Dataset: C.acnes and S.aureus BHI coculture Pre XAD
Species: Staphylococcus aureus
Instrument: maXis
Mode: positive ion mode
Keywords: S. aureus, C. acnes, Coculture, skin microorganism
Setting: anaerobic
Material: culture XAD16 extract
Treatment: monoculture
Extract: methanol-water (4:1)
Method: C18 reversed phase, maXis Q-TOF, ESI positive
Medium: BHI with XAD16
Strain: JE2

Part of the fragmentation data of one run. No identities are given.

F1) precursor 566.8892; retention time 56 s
    565.2709 6.25
    506.2053 5.62
    431.2049 5.71
    430.2012 22.81
    365.1092 8.80
    363.1654 6.03
    226.9514 100.00
    191.0761 17.68
    177.0597 8.66
    158.9650 38.53

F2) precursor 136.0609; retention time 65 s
    136.0606 82.52
    120.0357 7.02
    119.0340 100.00
    109.0495 5.91

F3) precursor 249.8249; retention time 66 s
    232.1380 29.86
    232.1063 22.68
    231.1377 100.00
    231.1160 93.51
    229.1364 27.47
    221.1545 33.03
    221.1263 20.80
    176.1233 31.15
    110.0807 69.24
    110.0612 72.12

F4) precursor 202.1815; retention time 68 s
    202.1779 77.49
    184.1708 3.34
    146.1200 3.74
    128.1092 2.79
    123.1199 6.88
    103.0956 6.33
    102.0920 100.00

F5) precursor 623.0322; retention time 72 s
    623.0349 100.00
    558.0192 31.61
    541.0109 12.38
    540.0085 100.00
    477.9899 39.78
    475.9933 21.74
    455.9897 17.91
    415.9731 13.92
    413.9784 10.89
    393.9712 19.15

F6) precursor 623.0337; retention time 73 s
    623.0319 100.00
    558.0154 34.07
    541.0068 11.78
    540.0049 94.56
    477.9897 38.15
    475.9949 24.42
    455.9846 19.40
    415.9716 14.91
    413.9776 13.71
    393.9704 20.69

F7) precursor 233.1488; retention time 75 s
    223.1551 11.76
    175.1193 16.75
    158.0961 10.31
    156.0786 11.09
    154.0748 10.93
    152.0732 11.43
    129.1003 26.29
    127.0813 17.19
    116.0720 14.48
    110.0722 100.00

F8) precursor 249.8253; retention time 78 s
    231.1224 100.00
    229.1541 21.15
    226.1561 15.80
    223.1546 24.04
    221.1412 25.02
    178.1339 25.54
    176.1172 25.12
    115.0864 19.36
    112.0857 24.33
    110.0721 78.32

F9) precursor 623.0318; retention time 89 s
    623.0309 96.65
    558.0150 32.82
    541.0074 12.07
    540.0052 100.00
    477.9878 36.99
    475.9926 21.12
    455.9872 19.31
    415.9713 12.70
    413.9767 14.87
    393.9688 17.97

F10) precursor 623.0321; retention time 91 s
    623.0309 100.00
    558.0150 34.56
    540.0046 99.31
    477.9876 38.02
    475.9926 20.96
    455.9872 20.15
    415.9712 14.25
    413.9763 13.87
    393.9694 20.39
    331.9545 10.93

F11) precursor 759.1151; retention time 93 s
    644.0200 2.38
    624.0427 2.27
    623.0340 7.21
    622.0306 100.00
    539.9990 6.58
    140.0724 2.58
    138.0913 10.89
    136.0609 10.65
    122.0717 3.97
    121.0668 34.18

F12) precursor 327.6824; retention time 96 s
    298.1421 11.80
    241.1158 8.77
    227.1135 74.66
    213.1225 9.35
    209.1010 17.71
    156.0770 10.53
    143.1167 6.90
    129.1006 13.67
    111.0739 7.18
    110.0713 100.00

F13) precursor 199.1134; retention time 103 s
    197.1265 4.97
    190.1329 6.02
    181.1103 11.84
    178.1322 9.75
    175.1204 8.37
    166.0598 12.19
    156.0763 7.02
    128.9495 7.05
    111.0705 8.11
    110.0724 100.00

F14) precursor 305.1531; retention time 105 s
    245.1432 6.27
    244.1410 71.19
    228.1186 13.64
    227.1135 100.00
    209.1029 16.41
    203.1016 9.27
    202.1212 5.14
    201.1245 9.83
    185.0961 11.29
    136.0751 29.37

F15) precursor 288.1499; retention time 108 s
    288.1527 12.85
    271.1233 7.04
    229.1030 83.94
    201.1066 8.34
    182.1006 12.04
    181.0986 100.00
    163.0887 16.16
    153.1047 12.98
    153.0668 11.33
    125.0733 8.30

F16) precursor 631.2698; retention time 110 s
    631.2688 30.10
    533.2331 7.89
    374.1360 6.16
    264.1092 11.79
    263.1047 100.00
    240.1373 10.12
    209.0889 4.72
    199.1065 23.94
    181.0995 7.25
    166.0558 18.24

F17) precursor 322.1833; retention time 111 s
    320.1797 30.30
    261.1266 66.85
    233.1183 18.98
    186.0898 22.61
    175.1223 77.93
    173.1310 23.65
    171.0803 24.00
    151.9781 29.15
    143.1180 100.00
    143.0844 20.98

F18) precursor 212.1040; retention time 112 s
    195.0730 22.11
    166.0949 23.21
    154.0718 11.17
    153.0640 13.07
    138.1253 16.00
    138.0996 14.90
    125.0695 100.00
    120.0819 20.20
    114.0886 9.90
    110.0721 11.40

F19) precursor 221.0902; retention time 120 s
    203.0802 6.34
    175.0974 9.64
    159.0642 7.36
    158.0626 48.56
    157.0766 41.04
    133.0491 13.07
    132.0444 55.62
    131.0715 10.21
    130.0662 100.00
    110.0755 4.90

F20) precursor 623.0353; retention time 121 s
    623.0300 92.05
    558.0160 31.53
    541.0097 11.17
    540.0045 100.00
    477.9881 40.49
    475.9932 23.23
    455.9872 19.83
    415.9721 13.88
    413.9773 13.55
    393.9709 21.77

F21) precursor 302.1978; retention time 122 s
    227.1051 9.58
    203.1099 11.34
    202.1074 100.00
    171.0788 8.40
    162.0760 12.81
    145.0504 35.03
    143.0767 9.28
    127.0908 9.58
    102.0944 7.23
    99.0460 9.73

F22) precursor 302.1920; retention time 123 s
    239.1164 7.30
    227.0929 7.37
    203.1130 9.27
    202.1058 100.00
    187.0596 7.37
    175.1094 7.24
    162.0714 18.73
    157.1304 8.64
    145.0495 59.28
    143.1164 16.50

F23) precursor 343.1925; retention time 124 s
    244.1260 40.72
    229.1111 21.35
    227.1102 14.76
    201.1191 46.34
    187.1034 100.00
    173.1155 12.05
    155.0772 26.90
    129.0937 11.87
    127.0890 11.16
    116.0626 13.55

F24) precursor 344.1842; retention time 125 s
    244.1252 40.16
    229.1135 11.18
    227.0979 62.60
    201.1200 51.56
    187.1039 100.00
    181.0919 7.99
    155.0783 32.18
    129.1014 9.59
    127.0848 28.08
    116.0690 41.41

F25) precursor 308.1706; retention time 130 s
    308.1700 21.47
    196.1140 8.86
    195.1126 100.00
    167.1190 22.41
    156.0834 6.22
    155.0818 85.69
    136.0782 3.61
    127.0875 5.11
    125.0695 9.66
    110.0727 4.01

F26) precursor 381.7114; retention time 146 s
    367.2056 6.18
    240.1329 14.95
    239.1500 21.09
    239.1120 10.69
    215.1385 35.01
    181.0968 17.93
    147.0435 8.42
    136.0749 100.00
    129.1016 29.57
    119.0472 10.49

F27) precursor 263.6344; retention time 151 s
    251.1497 11.00
    244.1639 12.81
    228.1128 12.65
    227.1119 63.77
    209.1044 23.55
    181.1097 8.03
    166.0628 12.60
    143.1168 14.00
    136.0750 6.98
    110.0714 100.00

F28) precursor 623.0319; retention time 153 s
    623.0312 100.00
    558.0156 27.97
    541.0092 12.27
    540.0060 91.47
    477.9897 34.30
    475.9922 19.64
    455.9866 17.13
    415.9722 12.86
    413.9762 12.51
    393.9693 17.95

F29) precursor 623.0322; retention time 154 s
    623.0305 100.00
    558.0157 31.72
    541.0063 11.54
    540.0046 94.65
    477.9886 34.37
    475.9923 20.39
    455.9860 16.50
    415.9699 11.65
    413.9760 12.81
    393.9696 18.87

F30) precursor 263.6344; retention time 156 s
    251.1476 9.44
    234.1283 8.75
    228.1159 16.81
    227.1153 87.06
    209.1028 22.11
    166.0641 6.50
    156.0768 9.94
    143.1179 8.73
    141.0672 7.29
    110.0721 100.00

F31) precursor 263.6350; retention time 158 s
    251.1523 10.92
    244.1655 11.91
    227.1147 76.86
    209.1016 29.20
    181.1069 8.95
    147.1122 8.44
    143.1186 14.45
    141.0643 6.95
    138.0670 9.72
    110.0715 100.00

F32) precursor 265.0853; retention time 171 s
    227.1125 13.26
    203.0753 16.14
    154.0517 21.33
    150.0583 16.64
    140.0800 12.03
    133.0323 38.11
    126.0536 11.89
    110.0710 100.00
    104.0507 14.99
    95.0619 12.25

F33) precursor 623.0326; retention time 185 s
    623.0323 93.60
    558.0169 33.05
    541.0087 13.31
    540.0066 100.00
    477.9900 34.54
    475.9931 20.96
    455.9872 17.63
    415.9732 12.87
    413.9765 13.03
    393.9709 18.61

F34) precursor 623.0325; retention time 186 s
    623.0314 93.86
    558.0161 34.68
    541.0084 14.13
    540.0049 100.00
    477.9894 36.11
    475.9934 20.14
    455.9868 20.10
    415.9727 14.12
    413.9772 13.22
    393.9698 20.65

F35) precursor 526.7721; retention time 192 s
    484.2078 15.09
    361.1967 12.21
    341.2129 14.54
    251.1518 28.08
    244.1232 20.68
    223.1516 41.46
    203.1032 100.00
    178.1325 12.83
    155.0833 20.92
    110.0693 34.99

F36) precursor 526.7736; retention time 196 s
    361.2039 18.77
    341.2133 19.98
    270.1899 7.26
    251.1496 17.98
    244.1297 14.98
    239.1469 6.91
    223.1537 27.49
    204.1089 8.66
    203.1013 100.00
    110.0706 19.89

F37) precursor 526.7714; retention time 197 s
    501.2210 7.20
    361.1942 25.20
    341.2146 13.16
    270.1966 15.04
    251.1509 19.09
    223.1550 37.94
    204.1048 16.83
    203.1030 100.00
    178.1350 10.49
    110.0703 19.98

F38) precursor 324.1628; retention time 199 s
    273.1396 12.15
    272.1351 100.00
    271.1504 5.88
    255.1096 5.38
    229.1527 9.40
    213.0866 8.85
    200.1503 10.63
    183.1492 8.86
    183.1226 4.77
    110.0705 4.76

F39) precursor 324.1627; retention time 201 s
    273.1378 14.43
    272.1355 100.00
    271.1532 6.35
    255.1088 7.67
    229.1558 8.93
    213.0863 10.80
    210.0894 4.73
    200.1504 7.35
    183.1500 7.51
    178.0908 4.88

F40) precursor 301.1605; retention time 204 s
    287.1502 10.67
    272.1345 3.71
    245.1288 100.00
    244.1406 4.17
    217.1328 23.43
    200.1056 4.24
    129.1009 4.05
    120.0802 5.80
    113.0711 3.48
    98.0603 4.97

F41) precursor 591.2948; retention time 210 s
    591.2924 18.51
    361.1946 12.92
    333.1458 16.83
    332.1440 100.00
    251.1500 23.49
    235.0923 31.30
    223.1549 47.00
    185.0917 20.68
    157.0982 12.49
    110.0721 20.92

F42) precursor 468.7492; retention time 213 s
    453.2553 12.07
    260.1240 48.29
    242.1125 22.58
    226.1546 7.54
    204.1044 10.75
    203.1021 100.00
    169.1056 7.58
    155.0808 47.73
    129.1012 13.04
    127.0856 38.45

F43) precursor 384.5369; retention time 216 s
    363.1803 69.19
    315.1559 36.25
    266.1260 100.00
    259.1363 58.79
    249.0989 28.42
    235.1206 38.94
    217.1185 46.97
    183.1493 30.05
    155.0928 43.04
    110.0722 77.88

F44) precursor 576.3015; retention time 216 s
    576.2998 10.61
    573.3112 11.57
    500.2341 7.55
    419.7165 9.17
    363.1765 22.17
    315.1709 18.48
    314.1696 100.00
    266.1234 20.18
    235.1175 13.90
    217.1169 43.14

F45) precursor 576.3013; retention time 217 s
    576.3011 9.90
    573.3132 11.07
    500.2350 8.30
    419.7197 9.41
    363.1761 22.58
    315.1704 17.74
    314.1701 100.00
    266.1234 21.62
    235.1178 13.64
    217.1171 45.29

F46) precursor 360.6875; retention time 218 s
    337.1492 16.05
    289.1580 15.71
    251.1503 20.30
    235.1195 19.38
    226.1183 25.44
    176.1181 29.37
    156.0768 19.36
    129.1025 82.96
    116.0711 63.43
    110.0721 100.00

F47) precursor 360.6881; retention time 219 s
    355.1615 18.62
    337.1527 20.35
    251.1494 24.11
    235.1184 23.61
    226.1178 25.51
    207.1488 16.91
    176.1185 25.20
    129.1015 97.46
    116.0695 74.71
    110.0707 100.00

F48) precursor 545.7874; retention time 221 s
    545.7905 11.47
    373.1725 23.44
    366.6934 12.50
    261.1247 8.65
    260.1236 60.64
    242.1125 23.34
    204.1023 10.12
    203.1015 100.00
    155.0795 37.79
    127.0830 19.42

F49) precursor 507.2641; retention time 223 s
    507.2681 23.78
    395.2036 14.40
    266.1631 20.14
    245.1708 11.72
    244.1665 100.00
    226.1545 21.39
    217.1295 12.76
    147.1137 17.79
    129.1021 23.45
    110.0720 50.00

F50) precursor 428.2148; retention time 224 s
    397.1561 48.61
    380.6670 36.18
    380.1638 100.00
    363.1701 36.04
    314.1654 23.67
    302.1393 33.45
    296.1544 31.23
    269.1016 65.09
    217.1143 59.08
    110.0726 28.22

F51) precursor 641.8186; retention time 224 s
    641.8225 8.61
    573.3077 7.34
    397.1595 15.06
    380.1679 13.40
    363.1729 11.13
    315.1701 17.18
    314.1671 100.00
    269.1035 19.31
    235.1161 7.63
    217.1148 38.43

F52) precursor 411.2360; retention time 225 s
    357.2264 5.63
    244.1396 9.32
    227.1118 16.70
    214.1275 8.75
    213.1237 100.00
    203.1008 20.02
    185.1632 12.38
    171.1478 8.81
    136.0754 6.30
    116.0679 8.19

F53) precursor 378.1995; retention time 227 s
    235.1385 27.54
    190.1252 4.44
    173.0954 11.67
    155.0774 5.53
    137.0806 9.31
    136.0764 100.00
    129.1036 4.66
    120.0807 8.05
    116.0711 23.63
    110.0729 9.08

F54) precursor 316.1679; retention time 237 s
    273.1387 13.07
    272.1362 100.00
    255.1098 7.84
    229.1543 10.61
    227.1146 5.51
    213.0876 11.40
    200.1505 10.47
    183.1242 7.06
    112.0872 3.28
    102.0915 3.14

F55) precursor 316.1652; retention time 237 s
    273.1364 13.54
    272.1337 100.00
    255.1077 9.17
    229.1528 8.78
    227.1136 6.28
    213.0872 13.00
    200.1495 14.23
    183.1235 8.60
    112.0868 5.00
    102.0914 5.79

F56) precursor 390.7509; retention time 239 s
    341.2513 18.09
    323.2398 10.96
    245.1294 10.45
    244.1266 100.00
    227.0999 16.05
    211.1422 11.78
    197.1609 11.84
    183.1459 14.39
    181.1302 12.04
    147.0740 24.27

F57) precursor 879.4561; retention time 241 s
    879.4556 96.34
    721.3874 13.99
    693.3564 8.06
    523.2888 11.24
    512.2549 12.90
    511.2512 51.76
    455.2325 21.42
    454.2299 100.00
    357.1772 13.02
    155.0808 7.70

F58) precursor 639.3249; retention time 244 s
    612.3062 50.54
    555.2838 25.88
    497.7632 17.26
    497.2605 57.81
    496.7588 100.00
    411.7252 22.85
    353.2144 19.58
    314.1685 31.35
    217.1161 15.50
    171.0750 16.78

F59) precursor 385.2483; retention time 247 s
    272.1581 23.14
    255.1327 4.03
    226.1514 3.65
    216.1405 9.75
    215.1364 100.00
    171.1093 2.62
    169.1295 5.55
    156.0825 2.37
    155.0791 30.64
    127.0836 26.46

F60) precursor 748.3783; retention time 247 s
    746.3402 37.01
    683.3448 10.48
    682.3387 23.34
    488.2738 31.71
    261.0833 14.86
    245.1616 12.35
    245.1215 10.11
    244.1590 100.00
    226.1490 12.90
    217.1280 32.84

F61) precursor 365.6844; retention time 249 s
    315.1802 39.43
    272.1397 65.82
    244.1681 63.96
    217.1374 22.63
    207.1164 47.12
    183.1522 32.20
    167.0850 21.97
    136.0775 100.00
    129.1046 60.06
    120.0820 42.60

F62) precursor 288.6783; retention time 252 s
    252.1590 9.78
    251.1575 58.89
    224.1641 13.15
    223.1609 100.00
    206.1347 7.98
    183.1522 5.76
    178.1382 36.94
    138.0674 5.38
    116.0732 34.52
    110.0743 80.81

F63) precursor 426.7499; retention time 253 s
    365.2120 29.52
    337.2174 66.16
    284.1194 30.00
    252.1294 30.03
    244.1609 71.53
    217.1292 100.00
    186.1191 18.23
    183.1450 41.41
    155.0780 62.06
    120.0768 20.48

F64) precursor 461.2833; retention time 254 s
    330.1894 6.44
    252.1504 6.36
    251.1478 52.78
    224.1566 14.09
    223.1531 100.00
    211.1409 6.03
    206.1266 7.69
    183.1473 9.86
    178.1319 32.20
    110.0707 52.64

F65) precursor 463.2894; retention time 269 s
    453.2832 21.89
    339.2039 50.54
    243.1377 12.34
    231.1714 22.61
    227.1240 12.20
    226.1198 100.00
    198.1249 19.03
    197.1295 10.52
    129.1031 26.12
    118.0874 11.93

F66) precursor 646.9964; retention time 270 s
    645.3367 23.05
    448.2267 28.69
    447.2248 100.00
    428.2155 67.53
    343.1980 48.63
    331.1621 26.25
    323.1715 24.93
    230.1139 83.35
    211.1445 22.38
    183.1498 21.51

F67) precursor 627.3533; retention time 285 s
    384.2315 18.41
    383.2286 84.28
    286.1761 45.31
    246.1329 11.71
    245.1277 30.86
    230.1560 12.05
    229.1540 100.00
    218.1359 17.80
    217.1337 43.43
    155.0812 28.37

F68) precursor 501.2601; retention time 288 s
    365.2179 13.87
    337.2219 24.40
    261.1248 12.90
    252.1348 11.54
    233.1287 11.16
    231.1168 13.35
    230.1131 100.00
    213.0873 24.02
    183.1497 18.71
    155.0817 18.93

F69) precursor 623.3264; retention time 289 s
    540.0100 18.67
    360.1948 31.33
    263.1406 43.98
    246.1334 11.06
    245.1306 64.18
    235.1455 23.00
    218.1374 14.96
    217.1347 100.00
    136.0762 22.77
    116.0711 11.76

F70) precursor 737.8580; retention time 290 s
    638.3566 4.08
    541.2968 4.45
    330.2038 4.94
    312.1916 4.49
    229.1559 12.61
    214.1279 12.26
    213.1241 100.00
    212.1031 6.17
    200.1400 5.08
    183.1493 6.01

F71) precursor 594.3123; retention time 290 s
    583.3209 25.39
    455.2620 18.93
    365.2171 15.72
    342.1820 19.80
    337.2213 13.60
    317.1451 26.83
    245.1142 100.00
    230.1116 16.09
    229.1522 12.89
    183.1492 13.53

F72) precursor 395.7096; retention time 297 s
    318.1388 22.47
    302.1465 31.03
    261.1206 81.35
    245.1264 72.66
    233.1260 81.74
    229.1523 81.88
    217.1341 100.00
    155.0789 53.08
    136.0749 81.64
    120.0825 42.87

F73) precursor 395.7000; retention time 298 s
    318.1324 28.69
    302.1454 30.27
    261.1149 88.92
    245.1223 92.77
    233.1208 77.59
    229.1477 100.00
    217.1266 97.85
    155.0794 57.81
    136.0714 93.85
    120.0789 41.41

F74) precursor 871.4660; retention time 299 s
    659.2997 11.02
    589.2702 17.27
    588.2668 43.38
    345.1687 19.10
    344.1644 100.00
    245.1159 17.75
    244.1196 9.59
    229.1414 12.30
    227.0933 23.17
    217.1241 16.56

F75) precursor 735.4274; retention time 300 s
    523.2417 26.64
    408.1798 16.38
    360.1813 75.00
    263.1332 23.32
    261.1173 18.59
    245.1219 100.00
    217.1293 64.01
    213.1541 29.57
    185.1624 18.03
    136.0746 19.92

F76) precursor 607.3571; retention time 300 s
    594.3380 7.76
    365.2273 14.65
    337.2335 19.68
    231.1225 11.44
    230.1192 100.00
    217.1395 6.85
    213.1656 12.21
    213.0927 10.87
    185.1692 10.42
    183.1539 8.26

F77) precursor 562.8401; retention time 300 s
    472.2881 24.76
    455.2611 51.71
    344.1716 100.00
    342.1798 33.57
    292.1588 20.79
    229.1146 22.24
    227.0980 69.14
    199.1378 24.74
    199.1055 48.71
    171.1480 51.81

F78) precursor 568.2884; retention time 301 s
    468.2274 35.42
    455.2469 25.73
    344.1674 58.74
    284.1147 48.41
    230.1068 97.22
    227.0969 44.51
    226.1094 28.03
    199.0992 28.05
    186.1179 100.00
    171.1436 31.45

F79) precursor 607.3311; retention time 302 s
    365.2146 16.96
    337.2195 24.54
    231.1150 12.14
    230.1119 100.00
    217.1307 7.12
    213.1580 13.70
    213.0849 11.99
    185.1636 11.21
    183.1477 8.09
    136.0743 8.47

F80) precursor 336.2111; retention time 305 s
    296.1927 16.89
    294.1770 13.02
    245.1249 18.65
    217.1305 41.33
    199.1414 42.38
    195.1096 39.23
    171.1467 43.16
    167.1163 21.78
    126.0536 21.74
    120.0792 100.00

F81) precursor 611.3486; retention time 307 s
    584.3217 6.71
    583.3197 17.92
    455.2618 11.00
    395.2624 10.24
    342.1781 9.95
    296.1943 18.13
    246.1148 11.32
    245.1116 100.00
    197.1267 13.53
    169.1317 6.17

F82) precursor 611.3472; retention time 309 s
    583.3204 18.15
    455.2638 11.58
    395.2642 9.69
    342.1799 11.33
    296.1955 19.95
    246.1161 11.43
    245.1126 100.00
    229.1534 5.91
    197.1277 15.75
    169.1335 7.69

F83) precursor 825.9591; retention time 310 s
    726.4187 26.98
    725.4156 68.55
    707.4050 25.49
    626.3480 18.26
    583.3212 34.84
    345.1835 17.09
    344.1802 100.00
    331.1606 13.55
    230.1138 13.12
    227.1025 21.09

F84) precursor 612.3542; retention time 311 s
    584.3267 20.58
    583.3226 61.28
    455.2647 27.98
    344.1808 77.44
    342.1799 28.96
    245.1133 100.00
    227.1028 45.97
    199.1438 85.11
    199.1071 27.88
    171.1485 35.86

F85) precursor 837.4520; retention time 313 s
    725.4175 31.57
    345.1823 26.29
    344.1803 100.00
    331.1620 49.76
    296.1962 25.85
    245.1152 39.89
    244.1276 54.30
    230.1130 85.50
    229.1542 43.73
    215.1391 53.86

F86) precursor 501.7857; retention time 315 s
    383.2285 31.76
    286.1750 20.21
    245.1277 29.81
    230.1572 12.37
    229.1535 100.00
    217.1321 32.79
    213.1585 26.03
    185.1644 38.79
    155.0812 15.43
    136.0750 25.29

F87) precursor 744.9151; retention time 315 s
    624.8777 11.33
    550.2864 20.63
    438.2061 17.29
    437.2027 70.56
    409.2079 36.62
    338.1339 32.35
    230.1571 12.66
    229.1542 100.00
    197.1277 11.36
    169.1331 41.58

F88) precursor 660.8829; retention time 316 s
    583.3207 30.20
    455.2635 12.04
    395.2634 17.33
    345.1836 17.29
    344.1806 100.00
    296.1954 29.93
    229.1166 13.02
    227.1017 43.73
    199.1071 16.11
    197.1275 18.14

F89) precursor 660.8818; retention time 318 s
    583.3204 40.11
    455.2634 20.64
    345.1831 19.29
    344.1800 100.00
    342.1808 18.21
    296.1966 33.33
    245.1139 47.31
    227.1027 51.71
    199.1082 19.30
    197.1283 24.61

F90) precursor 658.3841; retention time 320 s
    584.3209 11.14
    583.3205 33.23
    472.2886 8.36
    455.2640 18.40
    427.2674 7.18
    344.1799 9.48
    342.1809 18.15
    246.1150 13.54
    245.1126 100.00
    227.1012 7.21

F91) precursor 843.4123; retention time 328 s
    843.4087 100.00
    745.3455 1.94
    744.3437 5.26
    604.3408 1.70
    603.3385 5.03
    504.2733 0.70
    437.1943 0.78
    215.1359 0.88
    169.1314 0.59

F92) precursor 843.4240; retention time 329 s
    843.4294 100.00
    746.3659 0.67
    745.3599 2.14
    744.3602 5.43
    604.3593 1.48
    603.3525 5.14
    437.2107 0.88
    245.1115 0.67
    215.1372 0.96
    169.1317 0.66

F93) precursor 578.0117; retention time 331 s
    474.2766 20.45
    473.2730 70.02
    376.2191 19.71
    326.2042 20.90
    308.1945 16.92
    245.1244 18.31
    229.1521 18.71
    228.1306 18.90
    200.1375 100.00
    155.1161 17.76

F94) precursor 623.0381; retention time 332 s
    558.0118 31.24
    541.0043 13.15
    540.0005 100.00
    477.9848 39.62
    475.9894 19.25
    455.9822 18.22
    415.9698 11.03
    413.9736 12.90
    393.9664 21.05
    331.9492 9.29

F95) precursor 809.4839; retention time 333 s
    751.4337 4.59
    638.3497 2.54
    573.3538 2.44
    572.3428 6.04
    475.2851 4.83
    474.2800 29.22
    473.2769 100.00
    376.2246 6.92
    342.1831 5.67
    245.1249 2.43

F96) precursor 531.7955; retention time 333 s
    409.2405 7.96
    308.1915 8.29
    272.1585 11.10
    230.1574 6.00
    229.1528 25.15
    216.1407 14.81
    215.1373 100.00
    183.1479 7.17
    183.1108 17.05
    169.1324 9.59

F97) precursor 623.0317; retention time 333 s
    623.0317 100.00
    558.0159 28.89
    540.0056 90.50
    477.9891 31.50
    475.9937 17.36
    455.9857 14.93
    415.9711 10.47
    413.9771 10.95
    393.9715 15.48
    331.9536 9.51

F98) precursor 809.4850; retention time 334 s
    751.4399 4.25
    638.3512 2.63
    572.3450 5.38
    475.2819 5.74
    474.2794 33.35
    473.2757 100.00
    376.2230 8.13
    360.1903 2.53
    342.1821 6.67
    314.1851 2.47

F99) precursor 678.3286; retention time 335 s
    647.3052 16.14
    534.2227 23.28
    516.2104 8.17
    440.2516 23.03
    270.1085 10.04
    230.1590 10.46
    229.1551 100.00
    212.1037 18.69
    199.0719 20.83
    167.0813 8.93

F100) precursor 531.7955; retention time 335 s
    409.2425 10.42
    391.2330 8.67
    308.1947 14.36
    229.1556 34.40
    216.1424 10.10
    215.1389 100.00
    211.1460 11.41
    183.1514 8.84
    183.1123 20.46
    169.1343 6.73

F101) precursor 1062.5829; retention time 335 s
    853.4924 32.57
    852.4916 76.86
    848.4567 37.87
    639.3585 36.69
    638.3543 100.00
    537.3058 27.42
    409.2458 30.08
    344.1843 23.71
    245.1138 21.89
    215.1382 31.49

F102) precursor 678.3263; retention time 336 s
    647.3022 12.67
    534.2208 28.56
    440.2500 20.40
    309.1453 7.62
    270.1103 8.21
    244.1292 12.04
    230.1572 13.07
    229.1542 100.00
    212.1025 20.91
    199.0714 29.47

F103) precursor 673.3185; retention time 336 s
    670.4069 3.23
    473.2828 4.19
    268.1410 3.80
    267.1356 23.34
    245.1327 11.52
    244.1301 100.00
    229.1541 3.57
    227.1023 7.18
    226.1199 5.12
    147.0773 15.23

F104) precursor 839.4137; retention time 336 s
    644.3308 20.04
    643.3279 67.04
    583.3190 15.10
    496.2755 23.45
    397.2068 61.67
    369.2132 26.76
    284.1230 100.00
    256.1299 14.99
    245.1138 30.54
    229.1519 18.16

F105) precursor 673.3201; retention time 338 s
    654.2629 4.04
    473.2779 3.61
    268.1382 4.12
    267.1345 20.67
    245.1315 13.39
    244.1297 100.00
    229.1547 5.37
    227.1046 10.03
    217.1361 3.69
    147.0775 19.70

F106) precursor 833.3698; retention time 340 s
    574.2501 7.31
    412.1927 11.58
    411.1875 47.78
    383.1897 17.68
    340.1515 30.81
    261.1255 11.60
    260.1243 100.00
    225.1235 8.42
    185.0934 8.07
    136.0757 10.88

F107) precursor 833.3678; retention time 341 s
    574.2495 9.43
    412.1904 11.24
    411.1866 50.15
    383.1904 18.68
    340.1483 35.82
    326.2072 9.01
    261.1272 9.74
    260.1237 100.00
    229.1539 11.57
    136.0759 10.55

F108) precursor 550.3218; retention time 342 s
    342.1811 10.59
    245.1154 20.84
    230.1570 13.94
    229.1537 100.00
    226.1171 13.73
    217.1348 10.58
    209.0917 12.23
    183.1485 15.56
    181.0957 8.41
    144.1024 14.05

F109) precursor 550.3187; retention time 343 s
    342.1796 10.97
    245.1184 25.12
    230.1578 12.61
    229.1550 100.00
    226.1185 10.78
    217.1337 12.48
    183.1494 21.91
    181.0960 12.18
    144.1016 18.41
    120.0827 10.53

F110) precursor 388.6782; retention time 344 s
    341.1499 8.72
    340.1491 52.69
    225.1220 43.19
    204.1037 9.05
    203.1009 100.00
    198.1295 9.51
    197.1275 85.50
    185.0887 7.88
    159.0732 8.12
    136.0744 69.43

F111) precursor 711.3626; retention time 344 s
    698.3858 14.66
    674.3473 12.90
    673.3338 17.33
    599.3151 12.63
    429.2152 24.43
    428.2117 100.00
    331.1594 23.66
    323.1696 22.72
    278.1544 10.16
    212.1389 9.84

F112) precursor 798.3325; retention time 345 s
    798.3234 100.00
    784.2706 2.45
    780.3221 3.33
    712.3028 2.48
    711.2990 6.16
    460.1851 4.75
    459.1845 15.09
    230.1124 3.75
    229.1511 2.45
    203.0993 3.63

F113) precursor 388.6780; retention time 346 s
    341.1468 9.05
    340.1442 56.15
    225.1201 49.54
    204.1018 10.17
    203.0990 99.76
    198.1280 11.04
    197.1250 100.00
    185.0883 13.61
    137.0743 7.52
    136.0732 79.54

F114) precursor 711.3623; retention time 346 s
    698.3906 20.68
    673.3386 19.43
    617.3325 12.57
    599.3256 13.44
    526.2742 9.92
    429.2188 22.81
    428.2151 100.00
    331.1631 24.67
    323.1702 20.68
    212.1390 9.99

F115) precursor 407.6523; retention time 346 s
    407.6548 17.33
    364.1316 28.83
    341.1373 17.41
    231.1132 20.06
    225.1212 20.90
    204.1383 26.34
    203.1027 18.02
    197.1283 100.00
    136.0730 24.38
    120.0816 23.17

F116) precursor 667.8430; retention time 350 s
    526.2712 7.98
    391.2311 8.95
    342.1833 17.81
    341.1813 100.00
    296.1594 7.41
    278.1492 8.39
    245.1306 9.47
    244.1292 67.19
    229.1551 9.75
    209.0920 7.12

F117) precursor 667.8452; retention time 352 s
    665.3195 10.93
    391.2279 10.66
    342.1805 15.47
    341.1778 100.00
    278.1465 11.51
    268.1606 8.11
    245.1297 13.78
    244.1275 66.06
    147.0782 11.92
    120.0803 9.13

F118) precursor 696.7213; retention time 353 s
    638.3486 10.46
    584.3218 13.18
    583.3216 24.71
    473.2789 25.46
    455.2618 11.88
    342.1846 12.42
    246.1151 10.88
    245.1123 100.00
    217.1179 8.03
    201.1203 14.26
